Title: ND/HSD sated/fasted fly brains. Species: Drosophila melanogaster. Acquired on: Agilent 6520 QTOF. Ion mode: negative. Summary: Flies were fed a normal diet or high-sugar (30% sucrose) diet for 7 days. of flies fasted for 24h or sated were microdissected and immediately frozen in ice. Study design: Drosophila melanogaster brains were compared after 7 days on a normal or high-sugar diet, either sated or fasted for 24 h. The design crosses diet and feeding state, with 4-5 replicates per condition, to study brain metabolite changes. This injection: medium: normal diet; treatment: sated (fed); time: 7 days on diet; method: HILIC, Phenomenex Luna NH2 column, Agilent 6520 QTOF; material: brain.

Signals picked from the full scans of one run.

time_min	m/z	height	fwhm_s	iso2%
20.88	248.975	7.5e2	6	-
20.88	433.164	7.4e2	12	-
20.89	445.194	2.0e3	16	-
20.91	254.905	9.7e2	15	-
20.91	390.865	7.7e2	45	-
20.93	214.914	1.7e3	27	-
20.93	274.881	1.7e3	27	-
20.93	330.899	1.4e3	20	-
20.93	94.981	1.0e3	24	-
20.93	186.985	9.3e2	24	-
20.93	181.014	8.7e2	10	-
20.94	261.073	2.8e3	9	-
20.94	312.896	1.9e3	65	-
20.94	138.939	1.5e3	41	-
20.94	259.921	1.2e3	31	-
20.94	198.955	9.5e2	12	-
20.94	145.015	8.1e2	12	-
20.96	192.904	2.7e3	244	-
20.96	364.888	7.9e2	36	-
20.96	152.934	7.6e2	7	-
20.96	354.854	7.5e2	38	-
20.98	233.924	2.3e3	55	-
20.98	288.909	1.4e3	19	-
20.98	475.204	8.7e2	23	-
20.99	293.891	1.7e3	47	-
20.99	372.863	9.8e2	41	-
20.99	176.981	9.4e2	50	-
20.99	311.000	7.2e2	10	-
21.01	388.172	2.4e3	10	-
21.01	362.120	2.0e3	10	-
21.01	317.099	2.0e3	9	-
21.01	114.927	1.7e3	129	-
21.01	176.931	1.6e3	41	-
21.01	150.939	1.4e3	39	-
21.01	252.921	9.8e2	7	-
21.01	176.046	9.7e2	54	-
21.01	487.240	9.1e2	13	-
21.01	311.900	9.0e2	24	-
21.01	461.186	8.5e2	16	-
21.03	360.141	2.1e3	12	-
21.03	157.123	1.8e3	40	-
21.03	257.925	1.6e3	43	-
21.03	407.000	1.1e3	7	-
21.03	330.904	1.1e3	7	-
21.03	562.958	8.8e2	10	-
21.03	283.264	8.1e2	36	-
21.03	155.061	8.1e2	53	-
21.03	196.932	7.3e2	8	-
21.04	369.021	2.6e3	9	-
21.04	580.971	1.9e3	10	23
21.04	473.224	1.7e3	17	-
21.04	407.004	1.2e3	9	-
21.04	459.206	1.1e3	21	-
21.06	384.995	2.6e3	10	-
21.06	374.854	8.3e2	28	-
21.06	171.137	7.8e2	6	-
21.06	658.948	7.4e2	10	-
21.13	208.934	2.3e3	53	-
21.13	259.921	1.4e3	6	-
21.13	137.936	1.2e3	10	-
21.14	380.904	9.8e2	43	-
21.14	577.819	7.2e2	24	-
21.16	956.968	1.1e3	5	-
21.16	167.025	1.0e3	22	-
21.16	691.971	1.0e3	11	-
21.16	439.875	1.0e3	35	-
21.16	358.883	9.3e2	12	-
21.16	254.906	9.2e2	8	-
21.16	311.903	8.9e2	19	-
21.16	254.957	7.2e2	20	-
21.19	288.911	1.5e3	42	-
21.19	98.952	1.1e3	40	-
21.21	259.920	1.2e3	16	-
21.21	330.904	1.2e3	11	-
21.21	145.100	9.0e2	9	-
21.21	248.868	7.6e2	12	-
21.23	171.139	7.8e2	8	-
21.24	233.045	7.2e2	6	-
21.24	564.231	7.2e2	14	-
21.28	691.977	1.6e3	6	-
21.28	1030.012	1.6e3	7	-
21.28	996.011	1.4e3	110	-
21.28	956.979	1.3e3	4	-
21.28	983.994	1.3e3	11	-
21.28	372.861	8.7e2	22	-
21.28	442.867	7.7e2	42	-
21.28	794.010	7.7e2	6	-
21.28	364.888	7.5e2	19	-
21.29	380.902	9.6e2	16	-
21.31	133.014	1.4e3	12	-
21.31	275.018	1.3e3	12	-
21.34	601.327	7.4e2	9	-
21.36	173.108	1.0e3	6	-
21.38	260.917	8.5e2	12	-
21.38	517.847	7.5e2	11	-
21.39	305.045	2.1e3	9	-
21.39	214.913	1.3e3	28	-
21.39	141.017	8.4e2	18	-
21.41	157.123	1.2e3	16	-
21.41	536.806	9.5e2	45	-
21.41	354.855	8.8e2	30	-
21.41	145.099	8.0e2	72	-
21.43	318.888	1.1e3	70	-
21.43	196.905	1.1e3	16	-
21.43	536.802	8.0e2	8	-
21.44	371.871	7.5e2	25	-
21.46	518.849	1.5e3	60	-
21.51	577.812	8.6e2	7	-
21.51	252.926	7.5e2	9	-
21.53	230.013	1.6e3	9	-
21.53	329.034	7.1e2	16	-
21.54	160.044	2.9e3	10	-
21.54	270.930	9.4e2	13	-
21.56	270.003	7.8e2	9	-
21.58	206.034	1.2e3	13	-
21.58	198.956	7.9e2	11	-
21.64	300.016	2.5e3	14	-
21.64	129.020	1.9e3	14	-
21.66	450.948	2.3e3	18	-
21.66	196.036	2.0e3	12	-
21.66	293.997	1.6e3	14	-
21.66	257.923	1.3e3	15	-
21.66	199.044	1.2e3	13	-
21.66	234.994	1.1e3	9	-
21.66	198.953	8.0e2	23	-
21.68	134.036	2.2e3	11	-
21.68	417.097	1.6e3	14	-
21.68	508.950	1.1e3	12	-
21.68	89.043	9.3e2	10	-
21.68	528.925	7.8e2	19	-
21.69	179.029	1.4e3	12	-
21.69	152.045	1.0e3	12	-
21.69	90.019	9.6e2	10	-
21.71	455.971	1.0e3	18	-
21.71	411.076	1.0e3	13	-
21.71	449.953	7.6e2	11	-
21.73	414.869	1.8e3	7	-
21.73	1030.011	1.6e3	4	-
21.73	996.011	1.5e3	61	-
21.73	691.976	1.3e3	5	-
21.73	386.988	9.6e2	14	-
21.73	1062.021	8.7e2	8	-
21.73	431.111	7.7e2	12	-
21.74	125.025	8.1e2	13	-
21.78	138.940	1.3e3	19	-
21.78	259.923	1.0e3	13	-
21.81	430.831	1.3e3	11	-
21.83	176.045	7.5e2	21	-
21.84	186.982	1.0e3	8	-
21.89	138.939	1.4e3	25	-
21.89	656.790	8.0e2	15	-
21.91	212.915	1.1e3	12	-
21.94	374.855	8.8e2	28	-
21.98	121.130	9.9e2	84	-
21.99	312.900	1.8e3	24	-
21.99	176.043	9.8e2	20	-
22.01	150.937	9.6e2	5	-
22.03	520.843	7.1e2	18	-
22.04	691.974	1.4e3	7	-
22.04	254.906	9.8e2	34	-
22.04	807.988	9.0e2	9	-
22.04	415.872	8.2e2	15	-
22.04	1031.985	7.5e2	10	-
22.06	330.903	1.1e3	17	-
22.13	321.220	8.9e2	36	-
22.14	519.847	1.0e3	45	-
22.14	227.948	7.6e2	9	-
22.16	192.902	2.0e3	11	-
22.16	78.960	1.4e3	11	-
22.16	255.233	1.0e3	102	-
22.18	245.955	2.5e3	8	-
22.18	401.910	2.2e3	10	-
22.18	227.944	1.3e3	11	-
22.18	318.886	1.2e3	16	-
22.18	479.886	1.2e3	11	-
22.18	379.907	7.7e2	37	-
22.21	149.966	8.5e2	12	-
22.23	968.003	9.6e2	7	-
22.23	233.047	7.2e2	11	-
22.26	260.920	1.3e3	30	-
22.26	301.014	1.0e3	33	-
22.26	198.955	8.1e2	19	-
22.28	212.912	1.0e3	14	-
22.29	499.838	7.2e2	8	-
22.36	196.907	1.1e3	35	-
22.36	550.769	7.2e2	9	-
22.41	374.851	9.4e2	5	-
22.41	260.917	8.3e2	7	-
22.41	371.869	8.2e2	48	-
22.44	288.909	1.8e3	36	-
22.44	580.814	9.7e2	52	-
22.44	94.981	9.4e2	13	-
22.46	399.864	8.0e2	30	-
22.49	196.909	1.3e3	11	-
22.49	255.237	7.2e2	6	-
22.51	330.907	1.3e3	11	-
22.51	354.856	9.0e2	31	-
22.51	657.788	7.4e2	9	-
22.53	314.894	7.2e2	13	-
22.56	204.034	1.1e3	22	-
22.58	413.873	1.1e3	39	-
22.58	413.825	9.9e2	34	-
22.63	458.831	1.1e3	41	-
22.63	354.854	9.5e2	25	-
22.64	311.903	1.1e3	56	-
22.66	477.835	8.5e2	9	-
22.68	440.040	1.4e3	9	-
22.69	212.913	1.2e3	15	-
22.69	501.839	9.6e2	52	-
22.69	364.889	9.2e2	72	-
22.69	503.999	7.8e2	15	-
22.73	596.814	1.0e3	17	-
22.74	983.995	8.2e2	18	-
22.74	330.845	7.4e2	22	-
22.76	343.994	1.7e3	51	-
22.76	380.905	1.3e3	21	-
22.76	416.867	9.0e2	8	-
22.76	255.231	8.4e2	9	-
22.78	260.918	1.3e3	16	-
22.78	639.776	9.1e2	10	-
22.78	595.790	7.8e2	8	-
22.79	371.866	9.5e2	22	-
22.81	311.899	1.1e3	9	-
22.81	134.972	1.1e3	33	-
22.81	196.904	1.0e3	9	-
22.83	176.931	1.5e3	65	-
22.83	233.044	9.7e2	14	-
22.83	432.830	7.2e2	46	-
22.84	137.937	1.4e3	20	-
22.86	255.235	8.5e2	7	-
22.86	431.836	7.1e2	25	-
22.88	330.903	1.5e3	86	-
22.88	176.978	9.4e2	13	-
22.89	518.038	8.3e2	23	-
22.91	343.075	1.8e3	10	-
22.94	343.071	1.8e3	23	-
22.94	1034.989	7.5e2	121	-
22.94	294.991	7.2e2	37	-
22.96	312.898	2.7e3	51	-
22.96	517.037	2.3e3	25	-
22.96	430.834	1.8e3	56	-
22.96	254.906	1.2e3	53	-
22.96	638.786	1.2e3	7	-
22.96	379.907	9.4e2	10	-
22.98	390.861	8.6e2	20	-
22.99	186.977	1.1e3	48	-
22.99	255.232	9.3e2	21	-
23.03	413.870	1.1e3	7	-
23.04	176.045	9.2e2	66	-
23.04	198.952	8.8e2	18	-
23.06	374.855	1.2e3	28	-
23.08	343.996	1.3e3	63	-
23.08	639.776	8.1e2	8	-
23.09	259.921	1.7e3	102	-
23.09	272.881	1.3e3	49	-
23.09	121.130	7.3e2	107	-
23.13	432.831	7.9e2	15	-
23.13	655.792	7.8e2	76	-
23.14	285.045	9.4e2	15	-
23.16	138.938	1.3e3	69	-
23.16	94.981	7.8e2	40	-
23.18	276.878	7.9e2	12	-
23.18	622.823	7.8e2	43	-
23.19	691.976	2.8e3	5	-
23.19	1002.920	2.2e3	4	-
23.19	1030.013	2.2e3	4	-
23.19	141.017	1.1e3	13	-
23.19	1062.017	1.1e3	5	-
23.19	150.939	1.1e3	75	-
23.19	968.008	1.1e3	4	-
23.19	983.990	1.0e3	11	-
23.19	338.982	9.2e2	16	-
23.21	655.799	7.8e2	9	-
23.23	212.912	1.3e3	32	-
23.23	390.858	7.5e2	9	-
23.24	260.917	1.2e3	20	-
23.24	270.930	1.0e3	6	-
23.24	682.788	1.0e3	58	-
23.24	339.897	9.2e2	66	-
23.24	285.048	8.2e2	11	-
23.28	274.881	2.8e3	88	-
23.28	312.899	2.6e3	17	-
23.28	254.909	1.2e3	6	-
23.28	700.801	7.9e2	10	-
23.29	138.936	1.4e3	28	-
23.29	354.860	1.0e3	16	-
23.29	255.235	9.6e2	8	-
23.29	276.881	7.9e2	38	-
23.29	502.838	7.9e2	31	-
23.31	196.906	1.0e3	15	-
23.31	554.816	8.5e2	39	-
23.33	185.047	1.8e3	12	-
23.33	272.880	1.3e3	32	-
23.34	176.932	1.2e3	24	-
23.34	252.924	1.1e3	89	-
23.34	141.057	1.0e3	10	-
23.34	134.972	1.0e3	60	-
23.36	246.063	7.3e2	6	-
23.38	308.508	2.1e3	14	-
23.38	260.514	1.3e3	11	-
23.38	314.894	9.4e2	16	-
23.39	442.869	1.2e3	94	-
23.39	269.520	7.3e2	7	-
23.41	371.870	8.4e2	8	-
23.43	580.813	1.5e3	61	-
23.43	248.025	8.9e2	23	-
23.43	176.043	8.5e2	6	-
23.43	255.233	8.0e2	20	-
23.44	150.938	9.7e2	15	-
23.44	204.033	8.4e2	24	-
23.44	339.893	8.0e2	9	-
23.44	400.861	7.4e2	61	-
23.46	137.936	1.5e3	62	-
23.46	379.909	8.9e2	30	-
23.46	198.956	8.5e2	11	-
23.46	309.007	7.6e2	12	-
23.48	248.867	7.5e2	9	-
23.48	761.768	7.3e2	41	-
23.49	416.872	1.2e3	80	-
23.49	596.813	1.1e3	20	-
23.49	700.790	8.9e2	12	-
23.51	478.837	7.3e2	28	-
23.54	274.882	2.3e3	10	-
23.54	171.140	8.0e2	10	-
23.56	186.976	1.0e3	41	-
23.58	196.908	1.4e3	6	-
23.59	705.989	2.7e3	22	-
23.61	682.792	1.2e3	38	-
23.63	253.021	8.2e2	11	-
23.66	537.803	8.0e2	55	-
23.68	379.906	9.8e2	22	-
23.69	288.909	1.8e3	173	-
23.69	374.856	1.2e3	10	-
23.69	364.890	1.0e3	49	-
23.71	257.925	2.6e3	188	-
23.71	259.921	1.7e3	15	-
23.71	354.855	1.1e3	68	-
23.73	639.783	1.1e3	86	-
23.73	560.806	9.5e2	99	-
23.73	143.108	7.9e2	28	-
23.74	252.922	1.3e3	40	-
23.74	150.939	1.1e3	40	-
23.74	255.233	1.0e3	28	-
23.74	254.958	1.0e3	28	-
23.76	98.953	1.2e3	97	-
23.76	339.896	1.0e3	47	-
23.76	295.885	8.9e2	10	-
23.78	416.870	1.5e3	14	-
23.78	358.883	1.2e3	7	-
23.78	314.894	1.0e3	15	-
23.78	330.849	9.6e2	26	-
23.78	640.782	9.2e2	92	-
23.81	214.912	2.0e3	10	-
23.81	198.954	1.0e3	14	-
23.83	374.852	9.8e2	6	-
23.83	233.042	7.5e2	19	-
23.84	197.039	1.2e3	57	-
23.84	501.836	1.1e3	38	-
23.86	194.903	1.2e3	9	-
23.86	442.017	1.1e3	11	-
23.88	313.901	7.7e2	53	-
23.89	477.839	1.3e3	97	-
23.91	432.830	9.1e2	72	-
23.91	314.898	8.6e2	8	-
23.91	807.986	7.5e2	4	-
23.93	138.936	1.1e3	9	-
23.94	431.833	7.8e2	44	-
23.96	276.881	8.7e2	28	-
23.98	276.931	9.7e2	59	-
23.99	272.885	1.2e3	19	-
24.01	378.991	1.1e3	40	-
24.01	759.770	1.0e3	194	-
24.01	364.887	8.0e2	14	-
24.01	983.999	7.8e2	71	-
24.06	196.905	1.5e3	30	-
24.06	413.864	1.3e3	21	-
24.08	254.908	1.3e3	19	-
24.09	259.921	2.0e3	43	-
24.09	499.842	1.2e3	93	-
24.09	143.108	7.3e2	20	-
24.13	622.821	1.0e3	61	-
24.13	272.878	1.0e3	9	-
24.13	478.835	7.9e2	8	-
24.14	379.907	8.0e2	5	-
24.14	372.967	7.8e2	22	-
24.16	314.888	1.0e3	7	-
24.16	343.998	7.8e2	9	-
24.19	348.857	8.6e2	13	-
24.21	354.856	1.2e3	36	-
24.21	176.046	9.2e2	56	-
24.21	198.954	7.9e2	16	-
24.26	132.938	1.9e3	12	-
24.26	364.889	8.1e2	26	-
24.26	683.786	7.5e2	46	-
24.26	431.829	7.4e2	12	-
24.28	294.888	2.9e3	184	-
24.28	330.906	1.3e3	32	-
24.28	956.975	1.1e3	56	-
24.28	176.930	1.1e3	28	-
24.28	1030.023	8.5e2	10	-
